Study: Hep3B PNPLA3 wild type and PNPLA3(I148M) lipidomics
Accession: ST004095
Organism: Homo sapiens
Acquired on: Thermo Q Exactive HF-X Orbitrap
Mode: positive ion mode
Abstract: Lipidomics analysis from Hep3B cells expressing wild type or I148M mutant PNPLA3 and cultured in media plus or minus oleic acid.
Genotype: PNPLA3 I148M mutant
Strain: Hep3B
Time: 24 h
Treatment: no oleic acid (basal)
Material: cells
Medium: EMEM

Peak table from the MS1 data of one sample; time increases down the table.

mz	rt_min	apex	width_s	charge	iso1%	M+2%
981.8825	22.68	4.3e6	6	1	69	-
750.7121	22.68	3.8e6	6	1	54	-
1032.9519	22.68	1.7e6	5	1	66	28
997.8555	22.68	1.6e6	5	1	64	23
1263.1873	22.70	1.8e6	5	1	88	42
1047.9279	22.70	1.5e6	7	1	75	32
703.6552	22.70	9.6e5	33	-	-	-
947.9156	22.70	7.2e5	12	1	62	-
1069.9882	22.71	1.5e6	10	1	68	35
920.9001	22.73	4.4e6	6	1	60	21
647.6334	22.73	8.9e5	6	1	49	-
677.6436	22.73	7.5e5	7	1	51	-
955.8664	22.74	1.8e6	5	1	69	19
1092.9889	22.74	1.7e6	5	1	90	36
1006.9353	22.74	7.9e5	5	1	65	-
605.5493	22.74	6.5e5	6	1	28	-
551.5036	22.74	6.3e5	8	-	-	-
1212.9892	22.76	2.7e6	6	1	90	44
1723.6198	22.76	7.4e5	8	1	145	105
1658.5760	22.76	6.9e5	5	-	-	-
1436.3099	22.77	2.2e6	5	1	120	64
1076.0148	22.77	1.1e6	5	1	81	-
780.7226	22.77	6.8e5	5	1	50	-
894.8845	22.79	3.3e6	5	1	58	21
621.6193	22.79	1.4e6	7	1	54	-
1414.3320	22.79	8.8e5	5	1	99	-
752.7143	22.79	7.3e5	7	-	-	-
1066.9729	22.80	2.7e6	6	1	89	-
1457.3747	22.80	2.0e6	8	1	137	75
1697.6059	22.80	9.5e5	4	1	108	83
1483.3914	22.80	9.4e5	5	1	109	73
689.6435	22.80	8.9e5	8	1	46	-
579.5353	22.80	6.3e5	4	-	-	-
776.7278	22.82	2.1e6	5	1	62	20
1021.9133	22.88	6.6e6	6	1	66	22
1037.8878	22.88	2.0e6	6	1	62	33
1072.9825	22.88	2.0e6	6	1	80	45
1040.9572	22.88	1.5e6	5	1	69	-
802.7422	22.88	1.3e6	6	1	53	-
603.5348	22.88	6.9e5	8	-	-	-
1989.8713	22.88	6.5e5	5	1	134	102
1057.9918	22.89	1.5e6	7	1	57	-
1056.9890	22.89	1.4e6	7	-	-	-
717.6742	22.91	2.2e6	9	1	46	15
1046.9680	22.92	5.6e6	6	1	69	28
1011.8703	22.92	4.9e6	6	1	74	27
1963.8521	22.92	2.1e6	5	1	119	92
1000.1178	22.92	1.1e6	5	-	-	-
982.8769	22.92	9.3e5	5	-	-	-
828.7569	22.92	8.4e5	5	1	58	-
691.6599	22.94	3.2e6	8	1	46	14
577.5186	22.94	3.1e6	5	1	37	-
1671.5931	22.94	1.0e6	5	1	125	86
981.8901	22.94	1.0e6	5	-	-	-
1001.1385	22.94	7.4e5	5	-	-	-
214.3658	22.94	6.8e5	11	-	-	-
1030.9736	22.96	4.1e6	15	1	75	53
1379.3268	22.96	2.9e6	5	1	88	60
1937.8383	22.96	1.0e6	5	1	132	91
732.5505	22.96	8.6e5	187	1	47	-
214.3619	22.96	6.2e5	8	-	-	-
370.3547	22.97	3.1e6	6	-	-	-
579.5347	22.97	8.7e5	4	1	29	-
698.6812	22.97	7.0e5	5	1	48	-
1020.9518	22.99	3.5e6	6	1	65	26
986.8560	22.99	1.9e6	5	1	42	-
551.5034	22.99	1.5e6	5	1	38	-
1645.5716	22.99	9.7e5	4	1	107	75
1911.8212	22.99	8.2e5	5	1	101	78
1419.3584	23.01	6.1e5	6	1	72	-
738.7124	23.06	1.3e6	6	-	-	-
1459.3897	23.06	8.8e5	5	1	114	65
1071.0047	23.12	3.3e6	8	1	74	35
1009.9133	23.14	1.0e6	8	1	60	35
703.6542	23.14	6.9e5	121	-	-	-
1331.2499	23.19	2.7e6	6	1	113	50
1241.0210	23.19	9.2e5	6	1	105	47
948.9301	23.22	7.8e5	9	1	78	23
1539.4540	23.22	7.5e5	5	1	122	71
778.7441	23.23	2.2e6	7	-	-	-
978.9425	23.25	8.2e6	7	1	69	27
922.9152	23.30	7.1e5	7	1	76	-
1044.9895	23.31	7.9e6	18	1	81	32
757.6842	23.34	1.0e6	8	1	72	-
1104.0453	23.36	1.8e6	6	1	84	34
391.2837	23.36	1.3e6	17	1	27	-
808.7539	23.36	1.0e6	8	1	56	24
243.2110	23.36	9.8e5	6	-	-	-
257.2263	23.36	9.5e5	6	-	-	-
215.1795	23.36	7.3e5	6	-	-	-
735.7013	23.36	6.7e5	6	1	50	-
287.2732	23.36	6.3e5	6	-	-	-
1492.3704	23.37	2.8e6	8	1	130	72
779.7408	23.37	1.8e6	8	1	52	15
725.6877	23.37	1.6e6	130	-	-	-
338.3415	23.37	1.3e6	161	-	-	-
1470.3968	23.37	1.2e6	6	1	141	72
1753.6671	23.39	7.3e5	6	1	106	69
1281.0524	23.40	4.9e6	6	1	98	48
1514.4392	23.40	2.1e6	7	1	68	37
